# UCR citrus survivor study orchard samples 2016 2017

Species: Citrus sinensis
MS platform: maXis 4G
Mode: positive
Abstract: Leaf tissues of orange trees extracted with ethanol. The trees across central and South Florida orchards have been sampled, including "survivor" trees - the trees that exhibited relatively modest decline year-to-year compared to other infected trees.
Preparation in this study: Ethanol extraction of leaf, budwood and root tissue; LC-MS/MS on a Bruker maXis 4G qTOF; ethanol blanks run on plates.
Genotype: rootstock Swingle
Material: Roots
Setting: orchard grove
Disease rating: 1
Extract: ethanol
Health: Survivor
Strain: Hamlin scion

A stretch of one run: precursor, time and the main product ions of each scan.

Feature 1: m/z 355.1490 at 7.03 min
peakList = [(135.0446, 94), (161.1345, 51), (253.0781, 51), (269.9411, 43), (294.1160, 57), (324.0899, 83), (331.1864, 89), (336.1198, 43), (338.0972, 100), (339.1060, 51)]

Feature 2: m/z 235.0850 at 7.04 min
peakList = [(137.0191, 22), (166.0297, 23), (175.0325, 78), (179.0461, 22), (184.0387, 100), (194.0608, 56), (203.0636, 87), (212.0683, 24), (226.0871, 27), (235.0882, 39)]

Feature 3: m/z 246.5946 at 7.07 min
peakList = [(166.0319, 100), (186.0264, 63), (189.0516, 65), (206.0350, 65), (213.0512, 85), (215.0334, 76), (233.0845, 100), (234.0726, 82), (235.0827, 68), (241.0538, 89)]

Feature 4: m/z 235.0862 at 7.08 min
peakList = [(166.1744, 8), (175.0334, 100), (182.9652, 9), (184.0397, 49), (194.0601, 29), (203.0656, 81), (206.0765, 8), (212.0695, 13), (227.0026, 8), (235.0881, 48)]

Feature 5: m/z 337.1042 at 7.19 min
peakList = [(241.1244, 9), (244.9373, 8), (267.0543, 11), (282.0778, 34), (284.0879, 10), (299.9077, 9), (310.1092, 28), (312.9275, 9), (335.1716, 15), (337.1040, 100)]

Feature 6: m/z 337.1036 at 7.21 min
peakList = [(240.0627, 12), (256.0627, 52), (269.0664, 13), (270.0746, 38), (282.0737, 54), (284.0902, 58), (306.9028, 15), (310.1079, 100), (324.1106, 11), (337.1040, 73)]

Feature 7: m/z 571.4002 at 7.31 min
peakList = [(135.1156, 15), (183.1141, 14), (201.1628, 14), (295.2420, 18), (363.2653, 13), (381.2748, 27), (451.3228, 25), (483.3480, 16), (553.3924, 19), (571.4040, 100)]

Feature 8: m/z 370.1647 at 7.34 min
peakList = [(120.0438, 13), (195.0818, 14), (212.0691, 18), (286.0715, 15), (287.0741, 20), (312.0926, 18), (330.4006, 14), (340.1201, 15), (355.3048, 13), (370.1680, 100)]

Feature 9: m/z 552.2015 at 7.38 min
peakList = [(213.0578, 15), (239.0718, 21), (258.0772, 44), (270.0771, 19), (324.1219, 100), (325.1295, 17), (496.1345, 47), (497.1416, 15), (549.3164, 18), (552.1995, 71)]

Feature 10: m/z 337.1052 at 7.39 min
peakList = [(177.0420, 28), (195.0534, 17), (263.1464, 12), (294.6750, 17), (305.1001, 12), (314.1896, 16), (314.6834, 56), (315.1913, 15), (323.6863, 17), (337.1050, 100)]

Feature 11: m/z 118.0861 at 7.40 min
peakList = [(115.5074, 17), (118.0858, 100)]

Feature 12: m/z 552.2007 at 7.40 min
peakList = [(201.1677, 16), (242.2836, 16), (250.1608, 18), (258.0759, 33), (324.1242, 100), (325.1241, 40), (433.3111, 16), (496.1404, 35), (497.1430, 20), (552.2044, 82)]

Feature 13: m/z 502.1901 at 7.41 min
peakList = [(233.0870, 9), (258.0740, 85), (259.0855, 16), (286.0714, 57), (288.0844, 14), (341.2914, 9), (363.2729, 11), (438.4882, 9), (485.1978, 15), (502.1860, 100)]

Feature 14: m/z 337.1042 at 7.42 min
peakList = [(147.1308, 14), (261.1436, 16), (263.1275, 16), (281.1447, 24), (305.6806, 15), (314.0893, 20), (323.6931, 35), (332.6922, 16), (335.2623, 15), (337.1039, 100)]

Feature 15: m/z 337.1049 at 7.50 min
peakList = [(162.9016, 9), (185.1072, 10), (193.0447, 8), (195.0646, 15), (220.0789, 9), (224.0675, 14), (236.0899, 10), (281.9246, 13), (286.2438, 8), (337.1089, 100)]

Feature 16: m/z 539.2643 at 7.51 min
peakList = [(143.0831, 20), (244.0593, 56), (272.0543, 64), (377.1336, 26), (393.2015, 26), (498.4890, 58), (507.5032, 52), (519.0074, 23), (537.3443, 100), (539.2642, 72)]

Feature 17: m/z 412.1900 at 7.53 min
peakList = [(161.1354, 16), (184.1098, 77), (185.1128, 16), (213.0562, 15), (214.0594, 21), (229.0848, 100), (230.0861, 23), (368.8853, 13), (370.8832, 12), (388.8985, 25)]

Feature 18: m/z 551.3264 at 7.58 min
peakList = [(194.0970, 10), (212.1048, 26), (250.1596, 10), (266.1509, 11), (268.1693, 100), (269.1716, 24), (463.2668, 9), (491.3107, 16), (549.2570, 10), (551.3338, 85)]

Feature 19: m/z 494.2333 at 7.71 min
peakList = [(354.1165, 20), (370.1477, 24), (394.1406, 32), (395.1458, 17), (408.1642, 16), (420.1586, 37), (476.2207, 100), (477.2242, 20), (492.2299, 16), (494.2281, 17)]

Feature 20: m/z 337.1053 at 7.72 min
peakList = [(109.1007, 8), (163.1042, 8), (232.8406, 8), (243.1519, 9), (261.0939, 8), (277.8963, 8), (288.0664, 10), (300.9111, 10), (307.1218, 10), (337.1043, 100)]

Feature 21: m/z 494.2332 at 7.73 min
peakList = [(355.1187, 17), (370.1511, 16), (379.1271, 12), (394.1422, 26), (412.1510, 27), (413.1661, 19), (420.1451, 15), (476.2223, 100), (477.2303, 17), (494.2289, 38)]

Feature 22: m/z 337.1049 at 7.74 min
peakList = [(98.9831, 20), (204.9902, 15), (227.1374, 23), (255.1552, 15), (273.1640, 17), (315.1883, 17), (315.6900, 16), (325.1129, 13), (335.1204, 39), (337.1041, 100)]

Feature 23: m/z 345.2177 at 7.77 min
peakList = [(120.9646, 28), (145.0632, 4), (147.1134, 4), (233.0907, 22), (246.9870, 5), (251.1011, 9), (324.1102, 4), (328.1520, 5), (343.2777, 5), (345.2197, 100)]

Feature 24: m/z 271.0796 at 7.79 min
peakList = [(143.0441, 6), (160.0463, 8), (168.0445, 10), (168.0822, 16), (209.0666, 7), (251.0231, 9), (262.0804, 31), (264.9784, 7), (265.0587, 7), (271.0817, 100)]

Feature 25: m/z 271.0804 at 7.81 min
peakList = [(165.0741, 8), (168.0458, 10), (183.0829, 8), (187.0363, 13), (210.0742, 9), (257.0640, 15), (262.0781, 40), (262.2909, 9), (269.2099, 16), (271.0798, 100)]

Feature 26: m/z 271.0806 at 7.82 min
peakList = [(153.0790, 12), (154.9459, 10), (159.0363, 10), (171.0413, 14), (189.1029, 11), (210.0658, 12), (214.8007, 14), (218.0674, 9), (262.0769, 30), (271.0799, 100)]

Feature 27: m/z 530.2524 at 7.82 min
peakList = [(131.0508, 11), (189.0545, 82), (190.0586, 13), (203.0692, 29), (255.1008, 13), (269.1144, 8), (283.1257, 22), (485.1917, 100), (486.2021, 28), (530.2529, 13)]

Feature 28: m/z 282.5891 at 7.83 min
peakList = [(131.0491, 10), (159.0374, 6), (186.0546, 6), (189.0506, 6), (226.1002, 6), (262.0771, 15), (271.0800, 100), (272.0853, 8), (280.0859, 19), (281.0874, 10)]

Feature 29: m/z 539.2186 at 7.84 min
peakList = [(201.0405, 6), (233.1210, 6), (244.0596, 38), (250.1620, 24), (272.0554, 100), (273.0575, 16), (274.0701, 12), (521.2090, 23), (522.2095, 8), (539.2163, 80)]

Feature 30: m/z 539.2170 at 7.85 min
peakList = [(244.0618, 37), (250.1591, 22), (272.0556, 96), (273.0572, 10), (274.0678, 12), (507.4980, 16), (510.0031, 11), (521.2048, 20), (522.2079, 9), (539.2172, 100)]

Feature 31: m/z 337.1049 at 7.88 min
peakList = [(98.9855, 20), (186.1006, 10), (198.0988, 11), (206.1253, 12), (207.1345, 10), (315.1875, 19), (317.3800, 13), (335.1273, 19), (335.2093, 11), (337.1045, 100)]

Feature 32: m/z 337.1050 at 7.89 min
peakList = [(91.0549, 12), (159.0845, 10), (233.1319, 17), (255.0898, 13), (256.9330, 14), (295.0904, 10), (300.8806, 13), (312.1604, 11), (335.1230, 18), (337.1046, 100)]

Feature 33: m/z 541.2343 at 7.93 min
peakList = [(244.0589, 29), (250.1616, 10), (252.1743, 11), (272.0555, 100), (273.0589, 10), (274.0704, 9), (521.2078, 8), (523.2186, 12), (539.2177, 26), (541.2320, 44)]

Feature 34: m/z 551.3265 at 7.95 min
peakList = [(182.0989, 26), (198.0898, 23), (198.1272, 35), (212.1094, 26), (213.1149, 22), (260.1437, 21), (266.1558, 33), (268.1674, 100), (269.1772, 40), (531.3075, 36)]

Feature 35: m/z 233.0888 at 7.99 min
peakList = [(191.0553, 25), (201.0684, 33), (204.0526, 24), (207.0618, 32), (210.0736, 100), (219.0543, 22), (219.0803, 90), (220.0767, 28), (222.0765, 48), (225.0853, 23)]

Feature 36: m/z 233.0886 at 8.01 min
peakList = [(182.0423, 29), (183.0520, 38), (210.0709, 100), (210.2476, 26), (219.0760, 70), (221.0617, 96), (221.0898, 30), (222.0841, 36), (223.0752, 32), (228.0843, 29)]

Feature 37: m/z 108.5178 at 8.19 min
peakList = [(87.0067, 100), (88.0251, 15), (96.0116, 31), (104.0366, 36)]

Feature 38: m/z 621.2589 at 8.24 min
peakList = [(266.1453, 8), (310.0771, 10), (310.1070, 20), (338.1032, 29), (339.1102, 11), (340.1191, 29), (341.1196, 9), (390.1052, 9), (420.1410, 21), (621.2618, 100)]

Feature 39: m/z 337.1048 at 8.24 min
peakList = [(120.0670, 18), (201.1632, 14), (234.1447, 16), (235.1530, 18), (236.0171, 14), (267.0544, 14), (272.8843, 14), (294.0812, 20), (294.9153, 17), (337.1048, 100)]

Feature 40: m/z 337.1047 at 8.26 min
peakList = [(178.0894, 26), (180.0978, 18), (197.7629, 18), (234.1482, 83), (294.0714, 20), (306.1922, 33), (308.0959, 20), (309.9310, 18), (330.9225, 20), (337.1024, 100)]

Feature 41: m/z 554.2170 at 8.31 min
peakList = [(196.1121, 5), (242.0789, 5), (258.0768, 7), (286.0700, 8), (287.0734, 5), (310.1072, 17), (338.1018, 13), (535.2294, 5), (536.2200, 5), (554.2180, 100)]

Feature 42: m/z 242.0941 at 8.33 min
peakList = [(159.0351, 26), (182.0410, 74), (197.0550, 37), (200.0579, 33), (210.0751, 100), (215.0250, 25), (218.0348, 25), (218.0697, 94), (219.0767, 49), (242.0921, 43)]

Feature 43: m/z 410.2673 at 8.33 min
peakList = [(95.0918, 4), (119.0838, 7), (121.0293, 19), (164.0698, 9), (180.0646, 76), (181.0651, 8), (186.2339, 4), (342.2125, 5), (388.2072, 5), (410.2693, 100)]

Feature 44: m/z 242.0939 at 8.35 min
peakList = [(125.1068, 13), (135.0261, 14), (153.0390, 20), (182.0393, 53), (191.0479, 45), (195.0554, 46), (201.0673, 37), (210.0709, 100), (218.0537, 14), (219.0774, 40)]

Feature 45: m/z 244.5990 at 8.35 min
peakList = [(166.0764, 20), (182.0415, 61), (183.0557, 26), (189.0530, 33), (191.0468, 32), (210.0723, 100), (218.0750, 22), (222.0770, 37), (234.0929, 19), (242.0904, 21)]

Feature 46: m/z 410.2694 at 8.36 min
peakList = [(121.0292, 16), (162.0521, 3), (164.0688, 8), (180.0648, 57), (181.0673, 5), (248.1247, 6), (311.1943, 4), (349.1367, 3), (388.8955, 3), (410.2697, 100)]

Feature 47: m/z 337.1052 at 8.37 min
peakList = [(100.0771, 17), (109.1050, 13), (130.9940, 16), (206.1034, 13), (234.1475, 31), (266.1707, 16), (297.8573, 17), (306.3763, 17), (324.1069, 25), (337.1062, 100)]

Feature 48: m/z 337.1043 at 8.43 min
peakList = [(81.0720, 9), (133.0806, 16), (160.1010, 10), (207.1029, 10), (209.1145, 10), (259.9718, 10), (306.0775, 9), (319.2944, 21), (321.9167, 13), (337.1074, 100)]

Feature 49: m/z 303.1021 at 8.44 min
peakList = [(159.0436, 10), (180.0507, 10), (271.0808, 39), (280.0876, 54), (280.1725, 11), (289.0909, 100), (290.0921, 21), (292.0942, 18), (298.0997, 11), (301.2054, 11)]

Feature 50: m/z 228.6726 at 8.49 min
peakList = [(131.0476, 34), (166.8526, 34), (175.0394, 100), (186.9552, 32), (187.0395, 49), (200.0540, 32), (207.1438, 68), (212.0790, 30), (213.0569, 37), (214.0578, 39)]

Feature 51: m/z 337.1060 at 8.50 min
peakList = [(127.0063, 9), (198.9793, 10), (205.0781, 10), (229.0810, 14), (272.8801, 8), (293.6800, 8), (297.8988, 9), (304.1636, 12), (317.1031, 9), (337.1046, 100)]

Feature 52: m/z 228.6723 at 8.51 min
peakList = [(159.0422, 50), (165.0708, 40), (175.0377, 79), (181.9520, 42), (185.0621, 39), (187.0366, 70), (204.9669, 70), (207.1429, 50), (213.0575, 46), (214.0651, 100)]

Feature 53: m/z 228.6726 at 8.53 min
peakList = [(115.0585, 23), (131.0471, 28), (154.1124, 22), (173.0600, 16), (173.0949, 21), (175.0371, 78), (193.1263, 45), (207.1424, 100), (213.0534, 26), (214.0648, 37)]

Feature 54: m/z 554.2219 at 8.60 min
peakList = [(250.1625, 15), (258.0813, 20), (286.0694, 43), (287.0758, 14), (288.0865, 11), (310.1050, 32), (338.1025, 48), (339.1069, 15), (535.2249, 10), (554.2200, 100)]

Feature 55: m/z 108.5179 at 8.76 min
peakList = [(87.0026, 15), (89.5077, 11), (95.5121, 18), (96.0117, 41), (96.5159, 11), (98.5123, 100), (106.5370, 11)]

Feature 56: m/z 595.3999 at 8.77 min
peakList = [(196.1123, 35), (266.1537, 35), (284.1666, 13), (313.1446, 30), (493.3282, 17), (537.3887, 10), (538.4077, 12), (545.3136, 12), (573.3017, 17), (595.3939, 100)]

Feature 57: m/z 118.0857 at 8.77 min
peakList = [(78.9306, 7), (97.0278, 11), (118.0876, 100)]

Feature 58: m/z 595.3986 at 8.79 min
peakList = [(133.0991, 10), (196.1160, 10), (232.0303, 10), (238.1587, 10), (266.1593, 12), (494.3232, 14), (537.3914, 22), (538.3981, 12), (573.3188, 16), (595.3958, 100)]

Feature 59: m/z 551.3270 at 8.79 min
peakList = [(234.1277, 8), (235.1344, 9), (250.1579, 100), (251.1617, 23), (286.0676, 10), (288.0861, 9), (487.1773, 8), (548.1666, 8), (549.3036, 12), (551.3226, 11)]

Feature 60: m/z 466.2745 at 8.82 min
peakList = [(224.1422, 13), (234.1312, 21), (235.1342, 13), (246.1316, 10), (250.1596, 100), (251.1647, 29), (317.2191, 10), (339.2934, 13), (408.2024, 12), (466.2736, 84)]

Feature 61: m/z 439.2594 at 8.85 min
peakList = [(363.1931, 5), (409.1404, 8), (409.1854, 100), (409.6885, 58), (410.1883, 22), (410.6903, 7), (418.1890, 26), (418.6909, 20), (419.1954, 7), (420.6947, 6)]

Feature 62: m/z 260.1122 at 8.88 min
peakList = [(201.0590, 100), (205.0477, 48), (219.0851, 36), (228.0948, 41), (229.0487, 86), (237.0965, 67), (244.0755, 52), (247.0898, 60), (248.0891, 45), (249.1055, 58)]

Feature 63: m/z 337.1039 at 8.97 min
peakList = [(176.9326, 16), (203.1721, 17), (212.1058, 13), (225.0426, 24), (266.1970, 14), (299.9026, 14), (305.2213, 19), (318.1217, 14), (335.1536, 21), (337.1036, 100)]

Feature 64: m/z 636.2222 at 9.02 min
peakList = [(176.9193, 9), (196.1096, 10), (324.0839, 43), (325.0904, 10), (335.1264, 100), (336.0907, 9), (390.9764, 9), (450.0589, 9), (553.5483, 9), (555.8016, 9)]

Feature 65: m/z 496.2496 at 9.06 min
peakList = [(181.0904, 14), (196.1088, 25), (211.0725, 14), (251.1651, 18), (252.1741, 72), (257.0800, 100), (258.0866, 15), (313.1416, 55), (314.1543, 14), (496.2451, 48)]

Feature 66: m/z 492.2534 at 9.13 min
peakList = [(196.1087, 6), (220.1116, 14), (234.1287, 15), (235.1358, 15), (250.1591, 100), (251.1637, 20), (252.1691, 7)]

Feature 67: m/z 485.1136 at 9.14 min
peakList = [(181.1099, 2), (189.0612, 2), (225.0614, 3), (262.9154, 2), (299.0607, 3), (301.0579, 5), (352.1992, 2), (402.7815, 2), (462.7124, 3), (485.1125, 100)]

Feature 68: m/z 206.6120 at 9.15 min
peakList = [(95.0859, 7), (110.9754, 5), (125.9858, 5), (140.0840, 6), (164.1017, 6), (165.0254, 5), (186.0996, 16), (195.1050, 27), (199.0280, 5), (204.1084, 100)]

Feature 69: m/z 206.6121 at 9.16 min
peakList = [(83.0849, 11), (84.9592, 19), (96.0884, 13), (144.0003, 10), (179.0314, 9), (186.0963, 11), (195.0680, 17), (195.1077, 60), (197.1642, 9), (204.1105, 100)]

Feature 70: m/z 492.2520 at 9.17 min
peakList = [(194.0936, 3), (220.1118, 9), (221.1188, 5), (234.1288, 19), (235.1355, 15), (236.1412, 4), (250.1590, 100), (251.1626, 17)]

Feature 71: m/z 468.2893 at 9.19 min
peakList = [(179.0829, 9), (181.0908, 12), (182.0916, 14), (184.1111, 27), (196.1126, 88), (197.1235, 11), (252.1725, 100), (253.1761, 10), (412.2295, 41), (468.2895, 63)]

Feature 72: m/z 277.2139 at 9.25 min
peakList = [(173.0828, 12), (174.8979, 14), (230.0012, 14), (233.9293, 16), (235.0370, 11), (250.8866, 10), (266.1328, 13), (271.8062, 10), (275.0665, 11), (277.2164, 100)]

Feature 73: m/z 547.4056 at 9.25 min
peakList = [(220.1097, 5), (235.1330, 5), (250.1582, 9), (293.1740, 14), (311.1903, 88), (312.1939, 19), (329.2010, 100), (330.2053, 19), (533.7491, 5), (547.4026, 27)]

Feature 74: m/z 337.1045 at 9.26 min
peakList = [(148.0324, 5), (292.9362, 5), (293.1728, 6), (294.1817, 6), (302.9623, 5), (311.1896, 39), (312.1894, 22), (329.2025, 28), (330.1986, 18), (337.1077, 100)]

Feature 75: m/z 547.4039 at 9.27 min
peakList = [(185.0519, 6), (250.1640, 9), (293.1807, 8), (311.1901, 93), (312.1883, 10), (329.2033, 100), (330.2097, 9), (422.8467, 8), (536.9990, 6), (547.4023, 34)]

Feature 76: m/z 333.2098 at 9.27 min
peakList = [(149.0808, 17), (230.9302, 17), (237.2190, 31), (247.0936, 19), (304.0467, 15), (311.1937, 56), (312.1943, 33), (315.1973, 29), (323.1103, 19), (329.1995, 100)]

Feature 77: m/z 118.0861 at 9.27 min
peakList = [(94.9419, 8), (118.0851, 100)]

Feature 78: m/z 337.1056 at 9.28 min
peakList = [(181.0546, 8), (274.2145, 11), (296.0778, 9), (311.1894, 25), (312.1923, 13), (312.9313, 8), (314.6599, 9), (329.2086, 32), (330.1978, 13), (337.1030, 100)]

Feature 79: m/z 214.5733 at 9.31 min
peakList = [(125.9823, 17), (130.0413, 17), (133.0477, 20), (154.0102, 18), (159.0819, 16), (173.0327, 18), (182.0434, 23), (194.0646, 50), (203.0639, 100), (212.0700, 78)]

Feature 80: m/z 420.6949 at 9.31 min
peakList = [(332.1183, 35), (334.1169, 3), (341.1217, 100), (342.1218, 9), (350.1270, 45), (351.1235, 3), (359.1289, 3), (375.1565, 4), (405.1236, 4), (419.1595, 5)]

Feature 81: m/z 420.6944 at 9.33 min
peakList = [(271.0958, 4), (332.1173, 35), (333.1205, 4), (341.1230, 100), (342.1287, 11), (350.0864, 3), (350.1275, 45), (353.1319, 6), (375.1562, 5), (387.1140, 6)]

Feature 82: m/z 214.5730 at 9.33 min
peakList = [(114.9724, 15), (154.0488, 14), (167.0588, 15), (175.0299, 20), (176.0410, 36), (185.0595, 21), (189.0636, 13), (203.0647, 79), (204.0661, 14), (212.0700, 100)]

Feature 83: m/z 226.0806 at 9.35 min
peakList = [(95.0843, 20), (98.9747, 17), (131.0007, 12), (149.0130, 39), (161.9709, 15), (194.1194, 13), (203.1286, 72), (204.0659, 17), (204.9856, 13), (212.1348, 100)]

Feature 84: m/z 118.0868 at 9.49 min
peakList = [(94.9370, 8), (118.0849, 100)]

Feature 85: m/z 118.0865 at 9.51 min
peakList = [(94.9437, 13), (118.0854, 100)]

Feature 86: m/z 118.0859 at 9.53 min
peakList = [(76.9335, 3), (118.0858, 100)]

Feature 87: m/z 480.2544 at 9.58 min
peakList = [(181.0901, 10), (182.0941, 8), (184.1120, 13), (196.1116, 45), (213.0517, 12), (252.1741, 100), (253.1784, 12), (424.1891, 60), (425.1952, 16), (480.2541, 32)]

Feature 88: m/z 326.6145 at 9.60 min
peakList = [(229.0497, 90), (238.8769, 81), (241.0468, 100), (242.0965, 88), (252.9828, 87), (255.0927, 88), (272.1128, 83), (289.0644, 83), (298.1052, 77), (310.1023, 85)]

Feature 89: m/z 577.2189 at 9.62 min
peakList = [(235.1363, 4), (250.1537, 5), (250.1708, 6), (265.0762, 14), (266.0859, 4), (284.8344, 5), (325.1190, 4), (335.1267, 20), (336.1249, 9), (577.2197, 100)]

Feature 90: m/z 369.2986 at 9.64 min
peakList = [(248.8846, 9), (250.1405, 8), (282.1064, 8), (301.1629, 8), (307.2812, 7), (313.2134, 7), (335.3712, 7), (349.8602, 8), (356.3863, 8), (369.2966, 100)]

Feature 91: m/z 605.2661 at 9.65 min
peakList = [(250.1620, 6), (310.0728, 6), (310.1066, 34), (311.1127, 7), (338.1022, 76), (339.1064, 17), (340.1169, 10), (587.2514, 27), (588.2556, 8), (605.2650, 100)]

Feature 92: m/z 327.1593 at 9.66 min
peakList = [(185.0871, 29), (208.9487, 31), (242.0874, 31), (271.0940, 67), (286.1150, 48), (294.1794, 32), (297.1123, 69), (306.1615, 100), (307.1122, 31), (325.2717, 98)]

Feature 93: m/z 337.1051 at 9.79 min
peakList = [(109.0729, 11), (225.0371, 16), (243.0085, 11), (264.0685, 12), (284.0779, 16), (313.3691, 14), (323.3839, 13), (329.8897, 17), (330.9193, 13), (337.1028, 100)]

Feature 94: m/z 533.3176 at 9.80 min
peakList = [(184.1165, 4), (220.1140, 9), (234.1273, 20), (235.1345, 12), (236.1398, 4), (250.1597, 100), (251.1616, 16), (252.1755, 4), (445.2705, 4), (533.3200, 9)]

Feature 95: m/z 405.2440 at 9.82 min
peakList = [(131.0500, 56), (163.1486, 47), (189.0521, 98), (203.0704, 52), (229.0819, 27), (255.0998, 100), (256.1040, 25), (269.1163, 40), (403.1889, 97), (405.2395, 98)]

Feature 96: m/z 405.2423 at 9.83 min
peakList = [(95.0873, 12), (163.1481, 30), (189.0554, 52), (203.0704, 24), (215.0685, 11), (243.0987, 18), (255.1000, 52), (269.1150, 28), (403.1876, 100), (405.2391, 67)]

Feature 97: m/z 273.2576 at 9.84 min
peakList = [(164.1568, 32), (190.0616, 51), (191.1820, 36), (219.0833, 51), (228.0921, 71), (229.0927, 41), (237.0901, 100), (249.1082, 38), (258.1117, 49), (260.1223, 33)]

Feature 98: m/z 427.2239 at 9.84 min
peakList = [(269.0993, 6), (322.7795, 7), (379.0656, 6), (381.2028, 36), (382.2072, 9), (393.1956, 6), (399.6825, 7), (423.1851, 7), (425.2173, 9), (427.2271, 100)]

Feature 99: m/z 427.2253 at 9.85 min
peakList = [(182.1003, 8), (229.0853, 7), (325.1391, 6), (339.1594, 9), (339.4159, 6), (346.2001, 6), (381.2024, 60), (382.2093, 22), (383.8143, 7), (427.2265, 100)]

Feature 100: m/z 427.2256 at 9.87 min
peakList = [(168.0808, 13), (212.1939, 18), (243.0604, 12), (250.1579, 11), (254.0621, 11), (261.0347, 11), (279.1047, 11), (380.9601, 19), (381.2012, 74), (427.2258, 100)]

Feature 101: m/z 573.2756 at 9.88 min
peakList = [(194.1013, 6), (195.1027, 5), (234.1339, 13), (235.1362, 24), (250.1589, 100), (251.1622, 23), (268.0561, 5), (316.2090, 5), (324.1231, 20), (573.2756, 7)]

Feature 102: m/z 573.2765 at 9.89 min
peakList = [(194.1001, 4), (218.0962, 4), (220.1125, 6), (234.1219, 5), (235.1375, 18), (250.1586, 100), (251.1670, 13), (294.0735, 7), (324.1199, 11), (573.2752, 6)]

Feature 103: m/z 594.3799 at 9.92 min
peakList = [(410.7539, 3), (431.1844, 2), (446.2072, 3), (447.2184, 2), (460.2276, 4), (461.2353, 3), (505.2308, 3), (533.2542, 9), (534.2578, 4), (594.3796, 100)]

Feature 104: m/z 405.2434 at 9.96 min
peakList = [(131.0480, 24), (163.1481, 24), (189.0545, 100), (203.0699, 22), (243.1012, 24), (255.1022, 93), (269.1160, 62), (281.1172, 19), (283.1293, 11), (405.2433, 41)]

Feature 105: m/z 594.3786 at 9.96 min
peakList = [(306.6788, 2), (337.2224, 2), (354.2144, 3), (410.7545, 3), (411.2599, 2), (467.2935, 2), (467.7969, 2), (533.2567, 2), (580.3819, 3), (594.3787, 100)]

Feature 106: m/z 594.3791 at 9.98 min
peakList = [(252.1743, 3), (306.6724, 4), (337.2202, 3), (359.2042, 3), (410.7533, 4), (438.2715, 3), (467.2976, 5), (467.7946, 5), (580.3773, 4), (594.3792, 100)]

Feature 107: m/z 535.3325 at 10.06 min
peakList = [(184.1097, 36), (196.1127, 34), (234.1271, 17), (250.1575, 100), (251.1620, 25), (252.1726, 51), (253.1772, 15), (389.2050, 24), (445.2608, 31), (533.3109, 48)]

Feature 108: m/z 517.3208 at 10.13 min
peakList = [(220.1112, 8), (221.1175, 3), (234.1310, 12), (235.1385, 11), (250.1592, 100), (251.1627, 26), (515.3873, 5), (517.3224, 13)]

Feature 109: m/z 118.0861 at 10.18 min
peakList = [(114.0195, 5), (118.0861, 100)]

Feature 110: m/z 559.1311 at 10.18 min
peakList = [(223.0728, 2), (226.0424, 2), (286.0169, 3), (299.0605, 3), (357.0666, 3), (371.1139, 3), (373.0973, 5), (512.7693, 2), (557.3153, 5), (559.1324, 100)]

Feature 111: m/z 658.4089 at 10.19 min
peakList = [(181.0903, 17), (182.0934, 12), (196.1118, 25), (266.1501, 14), (306.1468, 34), (324.1603, 13), (375.2497, 35), (376.2550, 21), (419.2223, 19), (658.4025, 100)]

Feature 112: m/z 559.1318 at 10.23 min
peakList = [(223.0668, 2), (224.0644, 1), (225.0421, 3), (300.0656, 1), (301.0581, 1), (357.0661, 2), (373.0956, 2), (374.0857, 2), (557.3240, 2), (559.1310, 100)]

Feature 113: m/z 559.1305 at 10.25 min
peakList = [(357.0695, 6), (378.2819, 6), (378.7921, 8), (391.1237, 6), (441.1615, 6), (467.3329, 6), (500.7730, 5), (515.2030, 7), (516.2415, 7), (559.1312, 100)]

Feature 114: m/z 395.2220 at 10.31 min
peakList = [(239.0925, 12), (244.0574, 14), (287.0186, 14), (291.8604, 13), (327.2386, 12), (340.3810, 12), (370.3001, 18), (373.2962, 14), (379.8900, 14), (395.2247, 100)]

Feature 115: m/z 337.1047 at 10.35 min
peakList = [(85.0314, 13), (227.0692, 17), (247.8985, 12), (248.9471, 13), (259.1015, 20), (275.1057, 16), (277.8896, 16), (308.8944, 12), (321.3102, 14), (337.1063, 100)]

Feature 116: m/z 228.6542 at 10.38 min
peakList = [(145.9567, 68), (166.0744, 34), (175.0379, 100), (201.0574, 96), (201.0895, 35), (206.1246, 53), (213.0554, 34), (215.1290, 91), (215.2388, 40), (226.1412, 58)]

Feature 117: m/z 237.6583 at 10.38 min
peakList = [(95.0851, 15), (109.1031, 16), (111.1215, 16), (130.9996, 60), (149.0111, 20), (167.0213, 56), (208.1429, 16), (217.1459, 70), (221.2052, 15), (226.1487, 100)]

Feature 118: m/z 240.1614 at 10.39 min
peakList = [(95.0825, 10), (98.9763, 9), (99.1190, 11), (130.9987, 45), (132.0081, 12), (149.0131, 100), (167.0219, 20), (217.1443, 99), (225.1288, 8), (226.1508, 88)]
